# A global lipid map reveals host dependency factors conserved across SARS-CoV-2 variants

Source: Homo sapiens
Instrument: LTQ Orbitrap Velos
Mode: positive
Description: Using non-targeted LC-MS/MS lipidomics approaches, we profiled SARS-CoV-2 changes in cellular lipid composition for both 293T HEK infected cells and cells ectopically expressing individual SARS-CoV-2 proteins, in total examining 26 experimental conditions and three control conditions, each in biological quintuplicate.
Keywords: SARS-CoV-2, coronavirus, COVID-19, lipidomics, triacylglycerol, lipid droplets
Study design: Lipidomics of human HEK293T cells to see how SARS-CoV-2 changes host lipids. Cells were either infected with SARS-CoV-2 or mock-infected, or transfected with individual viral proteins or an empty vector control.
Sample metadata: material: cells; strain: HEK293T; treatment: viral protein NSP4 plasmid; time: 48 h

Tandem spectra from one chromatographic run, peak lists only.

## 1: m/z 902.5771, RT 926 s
842.480 100
815.740 69
884.618 69
902.569 67
791.648 56
647.335 52
757.753 48
512.153 43
565.291 42
759.016 39
846.546 38
817.626 37
548.519 33
665.453 26
653.475 26
309.062 20
885.497 19
844.559 18
620.318 17
265.162 16
624.174 14
740.683 9
789.292 9
856.566 8
718.806 8
766.511 6

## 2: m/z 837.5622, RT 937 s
652.572 100
819.378 16
777.792 12
837.560 12
651.603 9
650.532 9
778.660 8
313.219 8
184.159 6
779.756 6
627.296 6
820.109 5
763.681 4
751.522 3
802.698 3
262.180 3
227.289 3
577.676 3
715.781 3
653.321 3
793.426 3
755.284 3
662.538 3
752.564 3
702.423 3
796.664 3
804.276 3
511.993 3

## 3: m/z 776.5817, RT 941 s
522.419 100
504.399 53
184.031 41
717.453 12
758.532 7
521.533 3
593.564 2
505.213 1
759.561 1

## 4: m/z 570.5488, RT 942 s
272.308 100
225.183 50
254.300 21
135.076 12
496.571 11
123.123 6
121.053 5
149.094 5
151.105 5
207.254 4
553.441 4
153.130 4
137.099 3
158.190 3
163.204 3
299.324 2
177.113 2
125.169 2
371.332 2
514.709 2
552.537 1
283.353 1
223.163 1
165.179 1
292.360 1
173.216 1
226.244 1

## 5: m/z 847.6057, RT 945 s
789.611 100
662.804 94
459.329 93
509.319 84
765.608 76
829.623 73
283.018 57
735.729 56
517.180 49
788.489 45
688.594 44
787.433 44
746.587 41
648.596 38
490.106 36
742.658 35
719.657 35
507.204 33
506.137 32
604.742 32
221.948 31
564.633 30
491.316 28
493.113 27
621.028 26
830.886 26
585.337 26
575.550 24

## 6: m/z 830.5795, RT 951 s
743.516 100
812.635 19
771.666 17
744.530 16
772.588 16
811.850 14
570.532 13
571.655 11
265.866 7
184.007 6
645.460 6
745.476 6
668.726 5
703.400 5
706.465 5
813.637 5
794.264 4
340.015 4
707.294 4
780.464 4
559.491 4
587.846 4
685.534 3
732.452 3
770.511 3
689.426 3
754.500 3
484.360 3

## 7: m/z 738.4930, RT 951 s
184.074 100
555.443 23
146.982 20
467.374 18
313.273 13
185.076 9
666.090 7
533.460 7
634.074 7
650.379 7
718.779 7
125.001 7
383.162 6
207.106 6
383.062 6
351.903 6
495.984 6
235.048 6
137.027 6
466.670 6
287.293 6
354.650 6
114.967 5
188.919 5
212.925 5
339.137 5
314.210 5

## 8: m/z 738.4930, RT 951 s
679.439 100
590.423 95
483.498 84
467.404 82
608.521 63
607.465 53
597.533 51
704.474 41
184.095 27
579.392 21
606.505 16
437.396 11
555.580 11
455.514 10
720.680 10
564.318 9
495.379 8
551.584 7
624.466 7
614.534 7
695.507 7
468.279 5
719.928 5
185.016 4
674.691 4
721.666 3
299.199 3
256.239 3

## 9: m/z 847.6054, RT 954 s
789.640 100
788.856 29
648.561 20
662.633 17
282.940 15
222.034 13
564.412 13
704.070 11
746.457 11
459.439 9
829.595 9
509.356 9
787.857 9
505.421 8
674.363 7
565.249 7
749.650 7
285.133 7
819.687 6
387.305 6
765.192 6
461.313 5
460.357 5
716.570 4
815.580 4
506.381 4
690.691 4
283.944 4

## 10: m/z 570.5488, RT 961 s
272.294 100
225.179 50
254.314 18
328.356 13
135.129 12
149.109 7
123.139 7
207.191 6
137.178 5
151.101 5
153.154 4
121.140 4
514.581 3
163.213 3
553.528 3
165.160 3
552.661 2
173.193 2
371.419 2
283.267 1
122.022 1
344.398 1
223.187 1
159.098 1
136.150 1
384.707 1

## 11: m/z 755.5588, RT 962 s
184.074 100
570.549 50
185.078 12
225.223 5
272.298 4
346.337 3
299.261 3
359.334 2
95.086 2
323.985 2
217.121 1
585.593 1
659.206 1
189.843 1
125.000 1
527.967 1
564.324 1
312.257 1
279.694 1
97.929 1
97.126 1
297.346 1
101.944 1

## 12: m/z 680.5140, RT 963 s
184.074 100
185.077 26
186.078 11
125.000 1

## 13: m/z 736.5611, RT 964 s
595.502 100
678.553 24
718.535 10
736.566 5
551.671 5
719.542 5
341.148 3
450.415 3
184.009 3
339.116 2
581.719 1
480.909 1
728.668 1
267.269 1
441.377 1
283.262 1
576.812 1
610.013 1
340.330 1

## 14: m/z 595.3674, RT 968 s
577.606 100
578.551 84
311.241 78
576.554 56
329.324 41
405.268 39
463.162 39
415.358 37
519.058 32
537.407 32
457.387 30
525.521 30
488.310 26
298.268 25
247.232 25
221.236 25
285.144 24
123.088 23
559.405 23
535.425 23
534.768 21
281.244 18
564.643 17
503.529 17
551.215 16
508.536 16
279.203 15
354.257 14

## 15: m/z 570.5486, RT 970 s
272.316 100
225.207 47
254.272 21
328.368 15
496.537 12
135.047 9
123.062 6
149.183 6
137.138 5
121.059 5
151.091 4
271.315 4
283.329 3
163.102 3
207.210 3
153.149 3
125.159 2
514.521 1
127.092 1
143.181 1
553.462 1
226.266 1
209.148 1

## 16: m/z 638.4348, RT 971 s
102.128 100
514.461 40
146.982 11
474.465 2
492.478 1

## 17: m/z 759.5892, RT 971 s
701.627 100
700.521 32
574.716 23
618.582 15
697.546 10
741.396 10
617.579 10
433.222 7
571.883 6
742.540 6
572.667 6
281.104 6
576.432 5
750.559 5
504.325 5
469.483 5
594.472 5
707.499 4
564.583 4
447.207 4
643.040 4
429.238 4
635.613 4
341.168 4
613.227 4
573.561 3
374.269 3
184.100 3

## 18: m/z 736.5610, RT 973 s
595.398 100
718.577 76
184.041 62
678.595 27
719.531 25
551.575 19
677.795 13
613.599 7
563.833 6
423.486 5
706.062 4
701.674 4
672.765 3
425.211 3
572.603 3
549.246 3
626.280 3
676.267 3
469.423 3
581.653 3
675.565 2
655.381 2
339.329 2
305.164 2
629.713 2
450.290 2
649.593 2
608.447 2

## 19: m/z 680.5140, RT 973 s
184.074 100
185.077 28
186.078 13
184.050 2

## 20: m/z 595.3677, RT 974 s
457.550 100
576.845 64
581.289 49
535.470 42
559.173 38
577.804 32
459.019 29
473.462 27
578.577 27
454.680 26
441.441 25
297.252 25
325.757 23
532.599 23
538.335 22
383.685 18
201.126 18
503.466 18
151.115 15
507.383 11
537.500 9
371.199 4

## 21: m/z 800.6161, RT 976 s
712.518 100
741.584 74
713.522 61
460.237 49
461.250 35
459.223 20
740.620 18
781.612 14
570.589 13
782.509 10
231.063 9
617.451 8
462.358 7
601.593 7
739.814 6
646.393 6
511.215 6
184.113 4
616.519 4
714.412 3
569.607 3
443.332 2
510.445 2
780.944 2
442.263 2
641.428 2
470.410 1
626.565 1

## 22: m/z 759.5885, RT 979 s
716.839 100
700.529 56
618.572 55
559.814 34
570.778 31
447.452 26
282.041 23
741.652 22
504.248 18
610.627 18
671.730 15
701.476 14
573.723 12
281.104 12
184.113 10
494.271 9
561.726 9
576.613 9
661.722 7
340.333 6
563.686 5
195.164 5
536.565 4
430.186 3

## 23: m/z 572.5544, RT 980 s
273.320 100
272.317 87
225.203 54
226.206 36
274.328 32
329.392 15
328.392 14
497.583 14
135.087 13
123.123 10
149.126 7
498.553 7
136.163 7
227.184 7
150.190 7
121.056 7
137.114 6
122.122 5
153.138 5
515.662 5
330.408 5
208.251 4
172.216 4
173.219 4
158.198 4
138.130 3
163.190 3
165.209 3

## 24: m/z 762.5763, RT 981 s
184.074 100
195.003 16
409.128 4
710.646 4
164.117 4
563.512 3
720.743 3
330.919 3
90.993 3
362.324 3
460.550 3
550.699 3
739.852 3
684.200 3
284.736 3
105.070 3
460.809 3
321.085 3
167.103 3
195.787 3
340.717 3

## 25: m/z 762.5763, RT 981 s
704.604 100
621.616 36
577.616 36
184.145 17
563.435 14
522.435 12
744.599 11
378.432 8
590.706 7
703.594 7
762.577 6
702.578 5
576.518 5
743.830 5
575.489 4
568.601 4
476.330 3
697.690 3
508.511 3
195.091 3
745.668 3
721.639 2
536.335 2
603.768 2
570.507 2
550.519 2
571.621 2
547.647 1

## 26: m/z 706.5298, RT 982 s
184.074 100
185.077 26
186.078 12
125.000 2
184.103 1
706.535 1

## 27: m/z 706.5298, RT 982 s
184.020 100
185.020 29
186.039 13

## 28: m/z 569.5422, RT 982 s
225.252 100
327.393 35
495.742 31
135.051 24
121.159 15
151.195 14
137.096 12
551.585 9
153.163 8
207.250 8
171.195 6
552.820 4
309.387 4
156.195 3
187.202 3
122.139 3
495.056 3
167.160 3
560.672 3
329.315 3
383.204 2
431.468 2
226.271 2
511.466 2
175.203 2
223.184 2
428.490 2
247.744 2

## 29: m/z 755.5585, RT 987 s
184.074 100
570.549 37
185.077 18
207.054 11
192.004 9
755.560 5
272.297 5
359.330 3
125.000 3
225.222 3
294.346 2
527.139 2
120.966 2
753.028 2
346.334 2
571.394 2
443.103 2
610.169 1
182.047 1
115.021 1

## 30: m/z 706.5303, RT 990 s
184.074 100
185.077 28
186.078 12
184.053 2
104.107 1

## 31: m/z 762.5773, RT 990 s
184.074 100
579.487 14
621.490 9
337.275 6
324.057 3
651.144 3
259.981 3
319.758 3
706.833 3
170.152 3
439.242 3
239.992 3

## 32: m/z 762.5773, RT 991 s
621.586 100
704.627 23
184.154 22
703.628 19
577.686 16
744.827 7
702.770 6
563.564 6
726.870 4
579.658 4
476.385 3
723.793 3
745.664 3
583.899 3
620.693 3
478.430 2
732.018 2
337.397 2
673.819 2
576.508 2
733.489 2
732.698 2
466.383 2
596.645 1
752.345 1
719.682 1
705.502 1
494.552 1

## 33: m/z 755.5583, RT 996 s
184.074 100
570.548 15
185.077 12
222.015 8
192.004 6
120.966 3
125.000 2
572.467 2
225.223 2
272.299 2
223.018 1
556.800 1
681.827 1
387.651 1

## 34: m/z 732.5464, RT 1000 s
184.047 100
185.051 29
186.047 12
496.494 2
495.391 1

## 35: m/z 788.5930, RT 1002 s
730.587 100
603.586 46
647.606 33
729.643 30
770.624 24
788.586 23
184.098 17
589.482 14
601.595 10
728.641 9
771.616 8
577.515 8
476.536 7
752.666 5
602.884 4
629.716 4
319.326 4
727.835 4
605.602 4
756.581 4
779.964 3
736.598 3
665.816 3
509.542 3
744.618 3
755.423 3
785.764 3
769.711 3

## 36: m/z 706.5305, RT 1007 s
184.069 100
185.054 30
186.082 14
482.435 3
688.608 2
448.392 2
392.476 1

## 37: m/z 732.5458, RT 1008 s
184.057 100
185.086 26
186.050 11
673.648 1
495.436 1

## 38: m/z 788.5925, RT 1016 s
184.074 100
323.985 12
735.220 6
768.368 6
623.726 6
218.245 5
184.111 5
164.009 5
267.123 5
225.743 5

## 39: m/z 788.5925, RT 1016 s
730.582 100
603.575 27
770.461 14
729.441 13
183.955 12
577.610 11
602.219 9
706.513 8
771.537 7
589.528 7
647.630 5
745.528 4
630.484 4
266.298 4
629.578 4
690.660 4
478.299 4
500.415 3
610.606 3
476.401 3
752.682 3
614.522 2
619.750 2
551.693 2
712.557 2
665.536 2
769.194 2
474.315 2

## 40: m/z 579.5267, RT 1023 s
266.254 100
265.239 75
239.239 49
240.208 39
267.267 35
135.060 20
238.273 19
504.560 17
248.302 17
247.223 16
322.301 15
237.185 14
136.053 12
137.113 11
121.066 10
122.997 10
149.036 9
153.133 9
151.126 8
323.357 8
321.275 8
249.176 7
505.474 7
124.151 7
165.150 7
163.204 6
241.229 6
268.266 6

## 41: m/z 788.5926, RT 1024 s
730.535 100
647.491 26
603.678 14
184.087 13
770.677 8
745.669 5
601.484 4
731.485 3
589.591 3
289.103 3
728.742 2
577.580 2
611.604 2
665.659 2
698.407 2
771.664 2
522.449 2
185.086 2
726.722 2
411.300 2
626.326 2
504.296 1
335.355 1
210.922 1
648.589 1
368.191 1
604.338 1
462.462 1

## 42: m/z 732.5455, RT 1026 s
184.040 100
185.026 30
185.998 10
482.449 3
495.339 1

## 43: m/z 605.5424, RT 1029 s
265.250 100
266.258 88
322.314 25
530.587 25
248.238 21
247.253 21
321.307 19
135.069 15
267.255 12
149.092 8
151.139 7
531.579 7
163.073 6
136.075 6
323.289 5
150.123 5
548.539 5
153.131 4
529.618 4
137.154 3
324.329 3
164.176 3
152.137 3
191.177 2
166.105 2
304.294 2
512.623 2
206.230 2

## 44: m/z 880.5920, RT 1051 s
793.511 100
821.680 8
820.655 6
795.607 5
862.748 4
822.592 3
794.682 3
740.667 2
581.662 2
579.722 2
342.413 2
311.251 2
286.909 2
606.552 2
230.020 1
199.157 1
530.455 1
818.113 1
549.768 1
741.644 1
779.665 1
479.257 1
403.399 1
753.622 1
593.917 1
599.548 1
576.492 1

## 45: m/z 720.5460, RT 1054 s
184.074 100
185.078 27
186.078 11
720.551 7
184.045 1
125.000 1

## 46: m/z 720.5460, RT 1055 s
184.041 100
185.049 29
186.045 11
596.630 3
702.570 1

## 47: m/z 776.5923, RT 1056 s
577.593 100
718.585 17
591.680 13
635.604 7
717.841 7
184.099 6
603.576 4
733.652 3
716.993 3
467.537 3
455.398 3
456.199 2
578.422 2
758.767 1
437.467 1
463.409 1
208.054 1
590.593 1
759.673 1
551.531 1
657.692 1
496.500 1
513.775 1
733.025 1
593.599 1
473.168 1

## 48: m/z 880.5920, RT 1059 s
793.457 100
862.595 18
820.571 7
863.756 6
794.151 4
598.380 4
822.760 4
584.935 3
494.422 3
774.099 3
738.583 3
307.183 2
603.641 2
596.406 2
223.060 2
524.531 2
749.431 2
760.523 2
523.374 2
799.584 2
544.891 2
720.595 2
512.529 2
443.227 2
626.392 2
613.499 2
339.739 1
638.336 1

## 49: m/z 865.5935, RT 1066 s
680.613 100
780.698 23
679.863 16
805.729 11
783.629 9
681.301 8
582.304 7
583.343 6
848.773 6
806.627 5
723.699 5
778.789 5
581.342 5
456.340 4
779.949 4
767.559 4
571.761 4
829.814 4
223.111 3
684.644 3
477.479 3
846.751 3
746.976 3
696.991 3
666.789 3
807.763 3
555.241 3
592.673 3

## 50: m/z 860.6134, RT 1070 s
207.999 100
264.269 20
120.966 18
653.551 17
675.532 15
283.020 10
184.074 6
801.546 5
252.271 5
110.021 5
677.546 4
603.535 3
146.982 3
674.521 3
443.255 3
652.542 3
109.101 2
520.508 2
577.519 2
518.492 2
773.516 2
209.002 2
95.086 2
300.014 2
105.070 2
595.470 2
772.501 2
91.055 2

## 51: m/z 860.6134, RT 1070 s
675.625 100
773.618 88
653.722 50
536.641 42
518.523 40
772.557 36
603.575 35
674.617 34
207.985 31
778.626 30
801.703 27
762.703 20
258.100 15
283.045 12
843.626 11
693.630 7
264.317 7
577.658 7
673.639 6
520.644 6
777.602 6
404.424 6
652.651 6
800.584 6
578.559 5
759.634 5
517.556 4
802.686 4
